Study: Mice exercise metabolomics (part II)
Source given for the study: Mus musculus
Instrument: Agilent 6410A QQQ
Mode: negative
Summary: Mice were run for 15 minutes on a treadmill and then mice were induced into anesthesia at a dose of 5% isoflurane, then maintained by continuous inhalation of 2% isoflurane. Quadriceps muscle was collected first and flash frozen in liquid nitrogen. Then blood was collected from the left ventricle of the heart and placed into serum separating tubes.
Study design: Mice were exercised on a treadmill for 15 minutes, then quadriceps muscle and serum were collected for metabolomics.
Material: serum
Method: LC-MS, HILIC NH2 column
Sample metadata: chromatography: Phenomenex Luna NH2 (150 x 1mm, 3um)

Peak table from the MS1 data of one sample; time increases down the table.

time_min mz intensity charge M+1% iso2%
15.75 396.867 1.0e3 - - -
15.75 219.852 7.1e2 - - -
15.75 501.267 7.1e2 - - -
15.76 272.887 2.8e3 - - -
15.76 325.022 1.5e3 - - -
15.76 330.922 1.3e3 - - -
15.76 176.049 1.2e3 - - -
15.76 339.034 9.2e2 - - -
15.80 364.891 2.5e3 - - -
15.80 285.107 1.0e3 - - -
15.81 309.105 1.7e3 - - -
15.81 129.095 7.7e2 - - -
15.83 487.284 1.6e3 1 39 65
15.83 433.296 9.4e2 - - -
15.83 274.883 8.9e2 - - -
15.83 311.908 8.3e2 - - -
15.83 211.932 7.7e2 - - -
15.86 287.916 2.2e3 - - -
15.86 310.902 1.7e3 - - -
15.86 136.896 1.4e3 - - -
15.86 261.067 1.3e3 - - -
15.86 257.822 1.2e3 - - -
15.86 208.073 8.2e2 - - -
15.86 332.920 7.6e2 - - -
15.86 350.863 7.1e2 - - -
15.88 199.806 1.8e3 - - -
15.88 503.277 1.3e3 - - -
15.88 268.902 1.2e3 - - -
15.88 256.237 9.5e2 - - -
15.90 214.918 1.2e3 - - -
15.90 285.099 1.2e3 - - -
15.90 728.155 1.1e3 - - -
15.90 313.909 7.1e2 - - -
15.91 234.925 2.8e3 - - -
15.91 157.125 1.7e3 - - -
15.91 136.936 1.3e3 - - -
15.91 143.109 9.7e2 - - -
15.91 170.835 7.8e2 - - -
15.91 227.097 7.2e2 - - -
15.93 366.890 1.3e3 - - -
